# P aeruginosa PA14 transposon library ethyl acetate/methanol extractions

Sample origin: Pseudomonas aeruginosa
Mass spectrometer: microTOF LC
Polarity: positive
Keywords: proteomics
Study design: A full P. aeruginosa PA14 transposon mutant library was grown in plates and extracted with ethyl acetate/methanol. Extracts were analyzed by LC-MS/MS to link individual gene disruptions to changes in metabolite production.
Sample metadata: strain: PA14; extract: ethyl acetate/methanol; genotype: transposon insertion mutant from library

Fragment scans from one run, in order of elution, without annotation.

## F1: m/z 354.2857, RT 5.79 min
moz: [118.0874,131.0006,155.0043,159.0638,160.0682,172.0759,173.0799,186.0895,198.0906,214.1230,227.1072,228.0976,242.1605,284.2020,288.2025,299.2131,311.3066,352.2638]
rel_int: [123,123,153,419,177,1000,207,256,167,207,128,153,103,148,138,113,108,384]

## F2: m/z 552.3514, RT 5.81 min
moz: [153.1277,163.1469,169.0441,181.1563,199.1744,211.1298,221.1049,239.1582,255.1272,263.0510,315.1640,357.1890,358.1689,385.2216,409.2912,410.2906,443.2703,461.2826]
rel_int: [321,182,162,240,133,569,162,113,199,136,153,708,153,387,1000,182,139,118]

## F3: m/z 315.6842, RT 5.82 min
moz: [130.0682,134.9989,147.0695,160.0436,161.0451,174.0488,175.0599,176.0607,186.0577,187.0526,188.0707,189.0726,192.0280,202.0899,225.1035,272.3044,296.3347,300.1061]
rel_int: [252,183,176,267,275,229,1000,206,198,206,336,244,275,359,160,176,237,198]

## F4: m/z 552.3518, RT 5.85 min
moz: [83.0477,119.0240,169.0474,171.1371,181.1687,187.0575,199.1590,203.0184,211.1356,239.1599,245.0248,266.1443,305.1196,317.1357,357.1889,385.2242,409.2920,443.2742]
rel_int: [82,85,125,110,108,127,87,144,364,82,118,93,152,104,571,133,1000,82]

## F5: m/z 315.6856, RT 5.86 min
moz: [160.0435,162.0576,172.0662,175.0603,176.0645,185.0181,186.0548,188.0676,189.0716,202.0840,203.0184,214.0815,242.1102,249.9885,254.1273,298.2097,313.2025]
rel_int: [88,113,113,1000,113,88,106,237,73,109,69,77,102,73,80,117,69]

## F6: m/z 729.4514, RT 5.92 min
moz: [111.0473,209.0382,221.0195,239.1610,243.0732,315.1034,316.1150,333.1234,337.2056,372.9258,437.3228,438.3241,439.3314,466.3200,531.2786,583.3836,584.3987,729.4411]
rel_int: [159,130,110,345,118,663,167,138,154,110,1000,175,126,114,289,301,138,959]

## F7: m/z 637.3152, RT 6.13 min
moz: [147.1197,227.0397,282.1188,286.2254,288.1914,329.1668,336.1770,337.0239,387.2036,393.0841,394.0861,419.2336,422.2275,525.1807,581.2423,582.2501,583.2379,637.3061]
rel_int: [92,140,89,89,102,102,109,491,102,205,116,116,92,430,1000,154,92,160]

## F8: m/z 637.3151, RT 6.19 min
moz: [83.0473,141.0710,142.9547,147.1194,160.0831,164.0182,239.0443,245.1134,254.0854,337.0187,338.0263,393.0867,394.0882,474.5156,525.1771,526.1677,581.2375,582.2393]
rel_int: [75,63,80,109,65,85,65,72,80,548,72,452,114,65,416,193,1000,246]

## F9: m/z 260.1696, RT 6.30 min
moz: [146.0585,147.0668,175.0636,176.0635,186.0592,188.0649,198.0989,258.1794]
rel_int: [106,293,1000,128,159,73,70,165]

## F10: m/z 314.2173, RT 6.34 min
moz: [148.0605,158.0741,170.0571,172.0727,186.0663,188.0764,189.0716,190.0809,198.0900,202.0841,212.1090,214.1282,215.0993,216.1008,296.3305,312.1956,314.2153]
rel_int: [123,98,168,123,131,135,201,143,119,94,98,107,127,86,127,176,1000]

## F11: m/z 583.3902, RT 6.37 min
moz: [162.0577,187.0579,212.1370,213.1222,239.1693,240.1725,286.1796,289.1982,298.2216,357.1875,358.1809,368.3555,385.2202,386.2289,437.3253,438.3176,565.3560,583.3824]
rel_int: [56,82,53,53,252,58,114,49,53,72,63,80,195,87,207,67,49,1000]

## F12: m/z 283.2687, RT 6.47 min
moz: [81.0673,83.0850,87.0800,95.0458,146.0610,172.0842,175.0639,182.0907,184.0829,186.0563,187.0611,188.0678,198.0900,200.0685,200.2037,202.0840,208.2004]
rel_int: [104,173,117,121,190,139,212,87,134,1000,130,95,100,169,91,247,100]

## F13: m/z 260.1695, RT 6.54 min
moz: [133.0504,146.0602,147.0674,162.0571,172.0656,174.0645,175.0603,176.0653,186.0569,188.0682,196.0849,198.9155,258.1613]
rel_int: [118,209,255,85,69,127,1000,190,193,245,98,121,56]

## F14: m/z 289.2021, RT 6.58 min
moz: [142.0728,146.0586,147.0650,158.0581,175.0661,176.0689,177.0770,184.0744,185.9905,186.0513,188.0674,189.0753,190.0884,202.0932,203.0790,286.1691,287.1899,289.1996]
rel_int: [85,177,222,79,1000,212,106,95,79,399,180,153,74,79,87,135,431,746]

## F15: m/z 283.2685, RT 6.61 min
moz: [88.0763,146.0599,160.0762,163.1390,175.0591,186.0572,188.0655,196.0771,200.0600,201.0891,202.0845,211.0989,214.0821,226.1319,265.1476,273.1575]
rel_int: [181,271,68,68,84,1000,90,65,97,61,145,123,110,77,87,81]

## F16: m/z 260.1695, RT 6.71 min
moz: [119.0799,120.0766,146.0628,147.0685,148.0685,159.0616,162.0546,175.0640,176.0694,184.0747,186.0577,187.0965,188.0723,200.0690,212.2209,215.0998,258.1665]
rel_int: [96,87,147,228,174,81,72,1000,156,87,210,120,168,81,81,60,57]

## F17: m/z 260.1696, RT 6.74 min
moz: [106.0672,118.0665,136.0676,146.0616,147.0671,158.0663,159.0681,175.0640,176.0693,179.0078,183.0642,186.0586,188.0681,189.0772,190.1339,202.0934,242.1602,260.1663]
rel_int: [56,44,37,109,63,39,37,637,119,39,50,93,155,36,42,40,47,1000]

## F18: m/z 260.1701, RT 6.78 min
moz: [130.0631,133.0435,146.0608,147.0679,148.0721,158.0620,160.0838,172.0996,174.0450,175.0638,176.0683,186.0696,189.0758,203.1001,258.1875,260.1670]
rel_int: [62,32,176,198,24,36,29,47,29,677,68,84,48,48,29,1000]

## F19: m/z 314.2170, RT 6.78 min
moz: [120.8528,133.0582,147.0670,174.0578,175.0623,186.0600,187.9470,188.0722,198.0900,199.1050,212.0626,296.1989,296.3348,297.3408,312.1964,314.2124]
rel_int: [81,159,194,120,240,376,54,143,112,93,85,143,120,109,426,1000]

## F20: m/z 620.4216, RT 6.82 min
moz: [178.1131,261.1557,302.1520,313.2880,326.1892,526.8423,561.3160,567.2816,573.3685,617.4451,617.9233,618.5018]
rel_int: [698,628,628,488,744,721,698,581,372,372,884,1000]

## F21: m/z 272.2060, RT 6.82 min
moz: [103.0624,130.0607,147.0646,149.1326,159.0670,168.0845,169.0859,172.0714,173.0792,175.0639,177.0428,183.0904,184.0781,185.0812,186.0793,213.0940,215.0804,270.1866]
rel_int: [172,207,269,152,1000,193,228,365,165,269,165,165,876,469,214,207,172,586]

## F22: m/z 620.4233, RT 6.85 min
moz: [166.0907,171.1310,221.1426,222.1389,240.2294,283.1704,305.2511,335.2186,380.2233,398.0897,400.8414,447.1950,489.3073,538.9371,545.3336,617.5251,620.4150]
rel_int: [101,98,71,107,71,58,61,80,83,64,77,77,71,114,92,77,1000]

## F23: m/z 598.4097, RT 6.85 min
moz: [89.0598,166.0907,193.1157,199.1229,222.0155,260.1732,265.2610,286.2032,312.2172,313.3444,339.2804,340.2899,378.2373,457.2933,521.2249,551.2887,558.4655,596.3060]
rel_int: [562,1000,562,688,542,959,500,500,666,542,500,562,604,688,604,583,688,583]

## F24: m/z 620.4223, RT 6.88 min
moz: [144.0781,161.0129,177.1082,193.1338,287.1859,288.1913,327.1346,334.1931,469.3400,515.3636,573.3564,617.9272,618.4965,620.4142]
rel_int: [61,29,23,38,29,42,38,39,36,30,29,44,29,1000]

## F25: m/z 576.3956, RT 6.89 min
moz: [97.1013,133.0878,177.1111,260.1684,287.1469,288.2021,289.1985,323.8687,333.2034,339.2811,354.1995,393.2094,419.2857,519.4231,537.3060,539.3527,573.4251,574.3795]
rel_int: [698,744,489,512,675,931,581,628,512,465,512,605,884,675,791,698,628,1000]

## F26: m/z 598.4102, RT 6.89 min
moz: [144.0781,144.9286,166.0910,221.1431,260.1665,265.2512,285.1049,288.1913,289.1985,318.9664,339.2987,369.1572,377.2099,387.8811,465.3028,516.7101,595.8871,596.2964]
rel_int: [636,523,659,568,591,613,613,568,568,477,727,568,500,659,636,1000,773,500]

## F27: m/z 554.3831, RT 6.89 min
moz: [123.1269,156.0772,217.1518,229.1671,239.1247,244.1181,272.2100,284.1586,286.1930,298.2102,301.1832,340.3033,355.1838,533.3741,551.3802,551.6389,552.3739,554.3771]
rel_int: [68,51,47,61,68,57,72,55,51,84,53,57,59,53,256,53,102,1000]

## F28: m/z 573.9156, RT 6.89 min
moz: [166.0955,172.1166,175.0643,182.8918,209.1768,235.0908,254.1582,286.1796,287.1575,288.1805,300.1837,309.2067,348.0723,354.1155,433.4070,517.2754,530.3558,544.2635]
rel_int: [707,604,466,535,604,535,638,1000,414,448,500,414,500,414,655,500,414,586]

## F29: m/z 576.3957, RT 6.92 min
moz: [133.0876,144.0779,169.2021,177.1363,207.1626,210.9503,283.1921,286.2069,300.9016,331.1584,341.1147,375.3177,378.2169,388.0690,488.2086,556.9758,573.4489]
rel_int: [674,884,465,581,581,512,535,721,442,535,535,535,884,558,512,1000,814]

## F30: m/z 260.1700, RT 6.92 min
moz: [130.0657,131.0732,134.0526,146.0509,147.0704,148.0760,158.0581,159.0585,162.0623,172.0913,175.0626,176.0667,186.0652,187.0612,188.0715,190.0785,198.0942,258.1559]
rel_int: [100,75,68,83,268,83,66,66,60,72,1000,189,132,66,291,70,68,81]

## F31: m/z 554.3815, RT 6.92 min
moz: [111.1145,211.1355,214.0816,239.1342,265.1678,284.1690,287.1531,295.1488,299.1131,377.2094,421.2382,479.2925,499.3552,550.6396,551.3864,551.6379,552.3967,552.6219]
rel_int: [233,183,208,167,283,175,225,217,217,292,242,200,275,200,1000,500,358,292]

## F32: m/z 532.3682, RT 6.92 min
moz: [133.0803,143.0393,144.0779,161.0046,217.1374,284.1368,332.7029,348.0719,378.2252,391.1811,459.2995,487.3358,511.3940,530.3600]
rel_int: [525,750,650,525,1000,750,625,675,875,350,725,525,675,775]

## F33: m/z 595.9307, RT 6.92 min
moz: [69.0715,89.0620,166.0908,177.1194,191.0576,199.1051,210.1179,283.1706,339.2924,341.3619,375.1943,378.2252,393.9423,513.3680,526.3018,557.9540,569.3031,592.8406]
rel_int: [431,948,965,466,655,552,672,500,1000,535,535,604,638,483,862,466,552,483]

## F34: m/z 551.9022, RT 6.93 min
moz: [166.0908,177.1109,221.1387,239.1259,240.1209,255.1547,273.1675,295.1577,308.3663,313.2770,360.0168,392.0343,393.2089,398.1791,413.3159,463.2695,486.3513,550.3972]
rel_int: [299,391,391,1000,264,425,299,276,391,655,276,276,333,310,241,253,264,264]

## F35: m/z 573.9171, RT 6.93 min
moz: [89.0539,133.0950,144.0856,166.0908,185.0442,188.1001,222.0157,260.1578,265.1575,269.0326,297.3189,311.2946,335.1839,373.2461,375.2095,377.2218,421.2321,452.0746]
rel_int: [976,595,857,952,762,905,857,643,690,500,690,929,1000,524,619,595,524,643]

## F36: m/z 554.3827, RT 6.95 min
moz: [144.0778,173.1547,212.0996,276.1567,288.2123,299.3443,333.2027,334.1807,357.3365,381.2680,391.1762,421.2448,433.8839,435.2259,523.8475,537.5026,551.3754,552.3910]
rel_int: [308,356,250,308,231,404,231,288,240,346,231,337,375,250,250,231,1000,385]

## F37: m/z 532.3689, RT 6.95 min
moz: [144.0778,146.0969,177.1192,209.0842,284.3299,313.2880,331.2393,347.2040,374.0342,377.2214,378.2124,419.2195,421.2317,437.1161,471.0804,497.2773,525.2781,532.3638]
rel_int: [76,62,68,44,37,33,32,53,41,44,35,37,41,43,38,35,38,1000]

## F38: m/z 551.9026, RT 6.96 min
moz: [133.0948,166.0907,177.1192,214.1094,228.2027,239.1241,289.1545,295.1448,296.1548,309.1388,314.2703,414.3138,443.4422,482.6609,495.0483,510.3535,525.2927,536.4097]
rel_int: [472,472,1000,270,326,382,326,303,348,416,348,292,292,247,303,303,270,270]

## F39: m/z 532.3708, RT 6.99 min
moz: [172.1166,177.1179,200.1048,221.1335,223.1379,255.1710,285.1694,302.1858,330.2430,390.9626,391.2229,403.1936,419.2855,455.2518,468.3737,481.3044,507.2633,530.3736]
rel_int: [357,1000,329,443,457,443,314,329,329,514,243,414,500,486,329,271,329,443]

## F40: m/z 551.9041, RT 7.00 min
moz: [177.1195,188.1002,214.0911,224.1006,274.1906,286.1862,288.1912,299.3449,300.1946,311.2836,353.0487,362.1852,378.2379,421.9785,455.4694,511.8387,516.3622,550.3921]
rel_int: [564,564,436,436,582,418,1000,891,455,455,600,418,455,418,491,727,582,473]

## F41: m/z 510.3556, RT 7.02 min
moz: [135.0804,144.0780,260.1579,274.1482,288.1911,336.1884,375.1451,375.2686,455.4692,507.3541,510.3487]
rel_int: [68,125,92,132,98,71,75,105,88,203,1000]

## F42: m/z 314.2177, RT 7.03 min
moz: [79.0543,104.0484,146.0548,147.0618,154.0215,159.0695,174.0552,175.0627,177.0686,186.0633,188.0716,200.0597,202.0933,203.0912,212.0813,260.0569,312.2149,312.3351]
rel_int: [236,250,271,250,264,833,458,1000,250,340,361,264,326,229,236,618,305,222]

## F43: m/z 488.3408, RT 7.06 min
moz: [102.0683,166.0907,257.1029,265.1677,270.1837,329.7794,334.1925,361.1956,362.1980,402.2517,403.2510,421.3234,431.3519,482.1291,485.4201,486.3425,488.3384]
rel_int: [128,119,94,58,94,67,79,70,91,76,58,101,76,61,82,55,1000]

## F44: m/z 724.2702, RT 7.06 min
moz: [226.9528,241.1965,279.1067,359.0464,361.0417,399.0739,415.1097,433.1183,493.1544,549.2248,627.1654,667.1974,683.2318,684.2354,685.2286,686.2296,687.2187,702.2368]
rel_int: [39,39,48,78,36,71,76,50,35,30,40,132,1000,428,318,144,32,33]

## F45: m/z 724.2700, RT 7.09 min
moz: [286.1817,317.0063,333.0396,359.0440,361.0493,379.0596,399.0745,417.1030,433.1149,493.1444,627.1565,667.1978,668.1975,669.2116,683.2322,684.2300,685.2281,686.2347]
rel_int: [40,47,29,39,32,30,91,30,43,39,30,143,44,43,1000,246,480,89]

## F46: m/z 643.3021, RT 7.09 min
moz: [160.0758,183.0898,255.2361,258.1465,259.1408,260.1679,263.1683,282.1739,283.2581,284.2656,303.9497,311.2944,375.1635,380.3477,406.3606,407.1833]
rel_int: [235,432,420,370,259,1000,457,296,370,309,272,309,309,247,259,358]

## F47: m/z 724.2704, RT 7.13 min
moz: [108.0915,351.0502,359.0377,367.0708,377.0723,415.1078,433.1187,449.1103,506.7592,627.1592,667.1931,668.2054,669.2026,683.2315,684.2352,685.2247,686.2406,721.3689]
rel_int: [28,37,30,33,30,81,59,34,30,35,79,34,92,1000,199,497,141,31]

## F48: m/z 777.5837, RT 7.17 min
moz: [179.1187,183.0211,260.1611,273.1914,278.1417,286.1788,288.1942,289.1877,316.2289,348.9291,391.3537,397.2073,446.4955,467.3124,503.2377,557.7742,607.1112,777.5760]
rel_int: [50,76,63,68,76,225,126,52,79,60,52,79,79,65,55,52,63,1000]

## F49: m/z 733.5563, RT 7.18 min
moz: [151.1166,232.0516,258.1470,260.1706,261.1667,265.0748,286.1659,304.1726,341.2456,343.1430,368.3127,465.2066,584.9992,690.4355]
rel_int: [639,667,556,889,639,556,806,1000,917,750,583,611,528,722]

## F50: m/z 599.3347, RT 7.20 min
moz: [68.0479,89.0240,141.0493,144.1088,172.0750,258.1480,259.1585,260.1667,261.1689,262.1708,268.0722,286.1843,288.1916,337.0894,371.2423,405.3216,506.2966,599.3260]
rel_int: [25,29,24,22,25,33,23,1000,186,29,23,35,25,28,29,23,23,873]

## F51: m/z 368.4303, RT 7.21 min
moz: [219.1667,235.0520,265.1373,268.2667,324.3432,360.1869]
rel_int: [382,186,324,1000,422,235]

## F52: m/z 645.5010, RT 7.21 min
moz: [138.0376,222.9288,250.1806,260.1651,304.2021,309.1285,420.3178,443.2960,499.3420,521.3865,601.3442,602.3474,603.3502,641.5895,642.9625,643.3054,643.4794,645.4916]
rel_int: [63,52,65,79,61,57,47,54,45,47,1000,479,66,45,59,74,72,779]

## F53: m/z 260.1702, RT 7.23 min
moz: [146.0626,147.0669,148.0760,158.0581,159.0706,174.0535,175.0649,176.0705,177.0685,186.0619,187.0683,188.0716,189.0755,200.0686,202.0816,213.1500,215.1274,258.1430]
rel_int: [140,159,60,56,164,58,1000,101,62,198,88,329,62,64,60,54,54,120]

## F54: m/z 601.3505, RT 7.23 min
moz: [160.0678,175.0556,260.1655,260.3120,261.1701,286.1847,287.1747,288.1909,291.1090,309.1279,350.2038,409.1925,471.2608,498.5437,599.3290,599.6297,599.8411,601.3425]
rel_int: [14,14,129,14,93,36,17,16,17,26,15,22,15,23,579,20,17,1000]

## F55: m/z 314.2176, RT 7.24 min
moz: [146.0616,158.0581,172.0772,174.0567,175.0649,176.0691,186.0575,188.0739,189.0804,200.0670,201.0796,212.1091,213.0756,216.1102,226.0895,268.1864,270.2991,312.2000]
rel_int: [555,255,307,392,785,575,791,1000,412,275,196,222,222,190,222,209,190,543]

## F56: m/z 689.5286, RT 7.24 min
moz: [184.8882,238.1102,259.1718,270.1943,276.1675,282.9240,286.1819,287.1855,300.1833,312.1949,319.1254,322.1843,344.1823,358.1688,405.3207,471.7452,513.5269,531.3586]
rel_int: [878,610,537,659,634,781,903,634,512,537,610,1000,537,732,537,586,537,732]

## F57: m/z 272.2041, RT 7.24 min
moz: [130.0681,158.0661,159.0665,159.1417,162.0577,168.0900,170.0821,172.0746,175.0616,184.0744,185.0790,186.0651,187.0525,188.0715,198.0900,212.1183,270.1898,272.2032]
rel_int: [61,54,257,69,40,49,54,282,109,136,86,109,55,138,66,42,242,1000]

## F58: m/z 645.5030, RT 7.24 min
moz: [100.0756,205.0762,258.1466,260.1636,284.2657,288.2018,305.1941,331.2280,407.3122,450.3010,475.3238,515.3918,601.3415,602.3473,603.3527,619.4008,643.2953,643.4138]
rel_int: [40,29,88,159,40,37,51,35,33,29,45,35,1000,535,127,33,37,41]

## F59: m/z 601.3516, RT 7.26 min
moz: [235.0421,239.1051,260.1664,261.1035,261.1696,263.2930,271.1490,289.1987,400.2302,535.3970,549.7349,569.6236,597.1796,597.9119,598.3824,598.8942,599.3343,601.3440]
rel_int: [26,15,103,17,52,19,17,16,17,16,20,15,20,20,16,22,123,1000]

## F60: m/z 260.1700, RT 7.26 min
moz: [130.0611,133.0585,146.0591,147.0671,148.0763,159.0688,160.0718,174.0616,175.0634,176.0690,186.0555,187.0661,188.0703,189.0795,198.0814,201.0736,212.1373,258.1465]
rel_int: [24,33,138,139,56,168,27,45,1000,239,131,44,198,131,34,28,28,143]
